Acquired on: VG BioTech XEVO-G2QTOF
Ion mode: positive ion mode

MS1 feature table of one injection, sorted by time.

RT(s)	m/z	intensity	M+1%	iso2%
347	955.520	5.5e2	41	30
347	937.515	5.1e2	70	-
347	991.536	4.9e2	42	-
347	1169.949	4.7e2	-	-
347	151.074	4.5e2	-	-
347	612.281	3.6e2	-	-
347	1462.087	3.3e2	145	-
347	297.186	3.1e2	-	-
347	263.143	2.9e2	-	-
347	266.163	2.8e2	-	-
347	1155.464	2.7e2	-	-
347	1136.427	2.6e2	-	-
347	109.065	2.6e2	-	-
347	1414.096	2.6e2	-	-
347	514.194	2.2e2	-	-
347	975.525	1.7e2	-	-
349	1169.980	5.8e2	-	-
349	107.085	5.0e2	-	-
349	1160.955	4.0e2	57	-
349	1453.082	3.8e2	58	-
349	1403.593	3.3e2	124	-
349	363.127	3.0e2	-	-
349	1093.528	2.6e2	-	-
349	983.379	2.5e2	-	-
349	1444.570	2.5e2	-	-
349	514.322	2.3e2	-	-
349	1405.587	1.9e2	-	-
349	1120.461	1.7e2	86	-
349	141.089	1.5e2	-	-
349	190.956	1.4e2	-	-
349	1151.967	1.4e2	-	-
349	413.204	1.4e2	-	-
352	991.560	4.2e2	-	-
352	1174.485	3.1e2	-	-
352	630.283	2.2e2	-	-
352	605.188	2.2e2	44	-
352	532.315	2.2e2	-	-
352	504.306	1.9e2	-	-
352	550.344	1.8e2	-	-
352	532.334	1.6e2	-	-
352	568.163	1.3e2	-	-
353	1075.540	3.5e2	-	-
353	267.175	1.5e2	-	-
355	1092.539	4.2e2	-	-
355	467.234	1.5e2	-	-
356	623.175	2.0e2	-	-
359	128.947	2.5e2	-	-
359	723.217	1.4e2	-	-
359	602.281	3.9e2	-	-
359	530.315	2.2e2	-	-
359	163.037	1.9e2	-	-
359	110.018	2.1e2	-	-
359	142.121	2.0e2	-	-
359	275.200	1.6e2	-	-
359	287.234	1.4e2	-	-
359	439.291	1.4e2	-	-
359	109.101	1.3e2	-	-
360	569.220	4.0e2	-	-
360	110.021	2.3e2	-	-
360	551.229	3.5e2	-	-
360	269.225	1.6e2	-	-
360	135.117	1.4e2	-	-
361	186.956	2.2e2	-	-
361	601.294	2.2e2	-	-
361	459.305	1.7e2	-	-
361	158.003	5.8e2	-	-
361	551.218	2.9e2	-	-
361	287.238	2.2e2	-	-
361	171.988	1.5e2	-	-
361	130.010	1.5e2	-	-
361	423.288	3.2e2	-	-
361	587.337	2.0e2	-	-
361	130.967	1.4e2	-	-
362	583.228	2.1e2	-	-
362	546.306	4.5e2	-	-
362	130.007	3.3e2	-	-
362	1087.502	2.7e2	72	-
362	521.302	2.1e2	-	-
362	549.339	2.1e2	-	-
362	317.172	1.7e2	-	-
362	90.506	1.7e2	-	-
362	542.213	1.6e2	-	-
363	533.220	5.0e2	36	-
363	486.271	4.7e2	-	-
363	133.102	4.4e2	-	-
363	300.164	2.6e2	-	-
363	569.231	1.8e2	-	-
363	541.220	5.9e2	-	-
363	467.244	3.6e2	42	-
363	549.318	2.8e2	-	-
364	155.070	2.1e2	-	-
364	151.112	5.8e2	-	-
364	194.127	2.0e2	-	-
364	111.521	1.4e2	-	-
365	184.989	2.1e2	-	-
365	560.315	1.8e2	-	-
365	130.008	3.0e2	-	-
365	186.955	2.4e2	-	-
365	227.161	1.3e2	-	-
365	561.302	1.6e2	-	-
366	535.235	5.7e2	-	-
366	543.279	2.0e2	-	-
366	163.038	1.9e2	-	-
366	139.987	1.8e2	-	-
366	147.929	1.6e2	-	-
366	576.312	1.7e2	-	-
367	504.278	3.4e2	-	-
367	441.289	1.9e2	-	-
367	639.247	1.8e2	-	-
367	638.247	1.5e2	-	-
367	130.049	1.4e2	-	-
367	433.239	1.4e2	-	-
367	139.111	1.3e2	-	-
368	110.020	2.5e2	-	-
368	143.038	2.0e2	-	-
368	505.292	1.4e2	-	-
368	590.281	1.3e2	-	-
368	153.131	1.3e2	-	-
368	532.321	5.3e2	52	-
368	974.534	4.8e2	-	-
368	188.957	2.1e2	-	-
368	184.983	2.0e2	-	-
368	130.968	1.9e2	-	-
369	265.156	3.4e2	-	-
369	530.319	2.8e2	-	-
369	451.243	3.9e2	-	-
369	973.514	3.7e2	-	-
370	1073.515	5.1e2	72	-
370	287.238	1.9e2	-	-
370	143.104	1.5e2	-	-
370	604.276	1.9e2	-	-
370	269.222	1.6e2	-	-
371	397.128	5.5e2	-	-
371	451.249	3.8e2	-	-
371	1073.480	2.3e2	-	-
371	1173.509	2.0e2	-	-
371	433.240	3.2e2	-	-
371	441.299	2.7e2	42	-
371	489.280	2.7e2	-	-
371	625.213	2.7e2	37	-
371	226.179	2.5e2	-	-
371	1173.484	2.3e2	77	52
371	419.256	2.2e2	-	-
371	169.973	2.0e2	-	-
371	423.294	1.8e2	-	-
371	143.109	1.7e2	-	-
371	505.212	1.6e2	-	-
371	443.316	4.5e2	-	-
371	425.308	4.4e2	-	-
371	381.137	3.8e2	-	-
371	517.227	2.6e2	-	-
371	528.293	1.8e2	-	-
372	397.136	2.7e2	-	-
372	506.220	2.1e2	-	-
372	425.163	2.0e2	-	-
372	1076.500	1.4e2	-	-
373	1055.483	4.5e2	-	-
373	437.268	3.8e2	-	-
373	1075.533	3.6e2	-	-
373	586.263	3.6e2	-	-
374	1041.536	5.9e2	-	-
374	1021.497	5.1e2	-	-
374	1023.510	4.4e2	-	-
374	417.238	4.1e2	-	-
374	239.177	3.8e2	-	-
374	365.135	3.3e2	-	-
374	267.169	3.2e2	-	-
374	1120.456	2.7e2	-	-
374	417.255	2.2e2	-	-
374	390.249	1.6e2	-	-
374	554.233	1.4e2	-	-
374	516.331	1.4e2	-	-
376	1139.499	5.1e2	-	-
376	1055.514	4.2e2	74	-
376	269.228	2.2e2	-	-
376	587.273	2.2e2	-	-
376	407.254	1.9e2	-	-
377	365.142	3.3e2	-	-
377	285.184	2.5e2	-	-
377	153.131	1.8e2	-	-
378	531.206	2.3e2	-	-
378	550.224	3.4e2	-	-
378	261.221	2.7e2	-	-
378	169.978	2.5e2	-	-
378	451.240	1.7e2	-	-
378	707.213	1.5e2	-	-
378	130.008	3.8e2	-	-
378	363.124	2.9e2	-	-
379	505.188	4.9e2	31	-
379	535.240	4.1e2	-	-
379	153.128	2.6e2	-	-
379	536.235	2.2e2	-	-
379	133.103	1.7e2	-	-
379	364.129	1.5e2	-	-
379	90.504	1.4e2	-	-
379	552.241	5.1e2	-	-
379	469.267	1.8e2	-	-
379	90.508	1.8e2	-	-
379	553.228	1.5e2	-	-
379	147.931	1.9e2	-	-
379	393.321	1.7e2	-	-
379	467.243	1.3e2	-	-
380	135.116	1.8e2	-	-
380	171.097	1.5e2	-	-
380	423.286	1.4e2	-	-
380	171.150	1.3e2	-	-
380	224.163	2.2e2	-	-
380	568.221	1.4e2	-	-
380	295.229	2.8e2	-	-
380	571.374	1.7e2	-	-
380	531.198	1.7e2	-	-
380	296.228	1.3e2	-	-
380	135.119	1.3e2	-	-
380	454.268	5.4e2	-	-
380	534.327	2.7e2	-	-
380	153.124	2.2e2	-	-
380	190.955	1.6e2	-	-
381	472.279	2.9e2	-	-
381	139.987	2.6e2	-	-
381	393.314	2.4e2	-	-
381	435.249	2.3e2	-	-
381	143.038	2.1e2	-	-
381	277.212	1.7e2	-	-
381	977.574	3.5e2	80	-
381	571.356	2.9e2	-	-
381	286.195	1.7e2	-	-
381	1015.518	1.4e2	-	-
381	528.241	1.3e2	-	-
381	552.225	2.2e2	-	-
382	977.554	5.8e2	-	-
382	102.013	1.5e2	-	-
382	471.280	4.9e2	-	-
382	648.332	2.5e2	-	-
382	978.545	2.1e2	-	-
382	169.120	2.0e2	-	-
382	188.957	1.8e2	-	-
382	524.260	1.5e2	-	-
382	636.337	1.5e2	-	-
382	527.240	5.2e2	-	-
382	188.960	1.5e2	-	-
382	425.307	2.9e2	-	-
382	109.100	2.2e2	-	-
382	295.232	1.9e2	-	-
382	186.955	1.9e2	-	-
382	454.259	1.8e2	-	-
382	224.165	1.7e2	-	-
382	249.161	1.3e2	-	-
383	155.107	2.5e2	-	-
383	525.233	2.3e2	-	-
383	111.522	2.0e2	-	-
383	425.272	1.6e2	-	-
383	148.060	1.4e2	-	-
383	170.089	1.3e2	-	-
383	532.334	3.8e2	-	-
383	275.200	2.0e2	-	-
383	130.009	3.1e2	-	-
383	527.232	2.1e2	-	-
383	294.216	1.6e2	-	-
385	415.231	3.8e2	-	-
385	434.236	2.2e2	-	-
385	533.323	2.2e2	-	-
385	169.977	2.0e2	-	-
385	416.230	1.8e2	-	-
385	171.137	1.7e2	-	-
385	571.331	1.3e2	-	-
385	153.122	1.3e2	-	-
385	516.225	3.7e2	-	-
385	1011.479	3.3e2	-	-
385	505.305	3.1e2	-	-
385	530.311	2.3e2	-	-
385	265.164	1.8e2	-	-
385	190.959	1.4e2	-	-
386	470.250	1.8e2	-	-
386	533.223	3.4e2	-	-
386	267.180	1.8e2	-	-
387	409.312	2.6e2	-	-
387	169.973	2.6e2	-	-
387	423.296	2.5e2	-	-
387	435.241	2.0e2	-	-
387	525.215	1.5e2	-	-
387	567.220	1.9e2	-	-
387	405.281	1.9e2	-	-
388	517.213	2.3e2	-	-
388	91.502	1.3e2	-	-
388	287.238	1.3e2	-	-
388	327.229	1.5e2	-	-
388	128.951	2.7e2	-	-
388	837.428	1.8e2	-	-
388	111.520	2.3e2	-	-
388	130.967	1.6e2	-	-
388	112.518	1.6e2	-	-
388	407.285	1.3e2	-	-
388	142.123	3.0e2	-	-
388	224.161	2.7e2	-	-
388	143.040	2.0e2	-	-
388	533.210	1.7e2	-	-
388	154.992	1.5e2	-	-
388	441.295	2.1e2	-	-
388	407.295	1.8e2	-	-
388	163.038	1.7e2	-	-
388	293.210	1.6e2	-	-
388	147.931	1.5e2	-	-
389	267.167	3.2e2	-	-
389	184.983	3.1e2	-	-
389	709.381	3.1e2	-	-
389	295.226	1.9e2	-	-
389	409.305	1.7e2	-	-
389	148.057	1.4e2	-	-
389	440.288	4.8e2	-	-
389	110.019	3.0e2	-	-
389	705.343	2.4e2	-	-
389	90.504	2.0e2	-	-
389	190.955	1.5e2	-	-
390	691.371	4.1e2	-	-
390	553.257	3.4e2	-	-
390	188.956	1.8e2	-	-
390	515.218	1.5e2	-	-
390	186.981	1.3e2	-	-
390	427.289	1.3e2	-	-
390	436.262	5.3e2	-	-
390	443.317	2.4e2	-	-
390	147.927	1.9e2	-	-
390	751.384	1.5e2	-	-
390	418.240	1.4e2	-	-
390	127.037	1.3e2	-	-
391	588.286	2.0e2	-	-
391	473.289	1.9e2	41	-
391	163.038	1.9e2	-	-
391	1141.493	1.8e2	-	-
391	407.289	1.7e2	-	-
391	534.345	4.5e2	-	-
391	130.009	2.9e2	-	-
391	409.269	2.2e2	-	-
391	419.251	1.8e2	-	-
391	554.246	1.4e2	-	-
391	265.157	4.4e2	-	-
391	417.239	3.9e2	-	-
391	153.125	3.3e2	-	-
391	125.095	3.3e2	-	-
391	1015.501	2.5e2	-	-
391	143.067	2.1e2	-	-
391	224.166	1.7e2	-	-
392	311.199	5.2e2	-	-
392	527.239	4.2e2	-	-
392	454.256	3.4e2	-	-
392	110.019	2.8e2	-	-
393	284.172	4.8e2	-	-
393	417.245	2.9e2	-	-
393	941.548	2.3e2	-	-
395	433.230	3.2e2	-	-
395	509.231	2.9e2	-	-
395	509.217	2.9e2	-	-
395	285.183	2.6e2	-	-
395	128.949	2.0e2	-	-
395	139.111	1.3e2	-	-
395	139.990	1.3e2	-	-
395	130.006	3.3e2	-	-
395	149.131	1.3e2	-	-
395	454.265	3.2e2	-	-
395	139.984	2.1e2	-	-
396	433.237	4.4e2	-	-
396	183.137	1.4e2	-	-
396	532.326	1.4e2	-	-
396	199.164	1.3e2	-	-
397	113.016	2.2e2	-	-
397	143.040	1.9e2	-	-
397	449.235	1.4e2	-	-
397	153.125	2.3e2	-	-
397	439.283	2.3e2	-	-
397	142.124	2.2e2	-	-
397	185.150	1.5e2	-	-
397	503.186	1.4e2	-	-
397	186.956	2.3e2	-	-
397	365.141	4.8e2	-	-
397	142.122	3.0e2	-	-
397	169.979	2.3e2	-	-
397	128.949	2.0e2	-	-
397	130.048	1.4e2	-	-
397	267.173	4.0e2	-	-
398	90.505	3.6e2	-	-
398	147.929	1.7e2	-	-
398	188.956	1.5e2	-	-
398	487.270	1.5e2	-	-
398	486.287	3.3e2	-	-
398	470.258	3.1e2	-	-
398	197.154	2.0e2	-	-
398	567.227	1.5e2	-	-
398	553.243	2.0e2	-	-
398	293.187	1.8e2	-	-
398	277.218	1.5e2	-	-
398	381.136	4.1e2	-	-
398	514.317	3.2e2	-	-
398	436.256	2.2e2	-	-
398	527.233	1.6e2	-	-
398	415.226	1.5e2	-	-
398	223.986	1.4e2	-	-
399	469.258	5.7e2	-	-
399	472.270	2.1e2	-	-
399	158.005	4.4e2	-	-
399	471.262	2.9e2	-	-
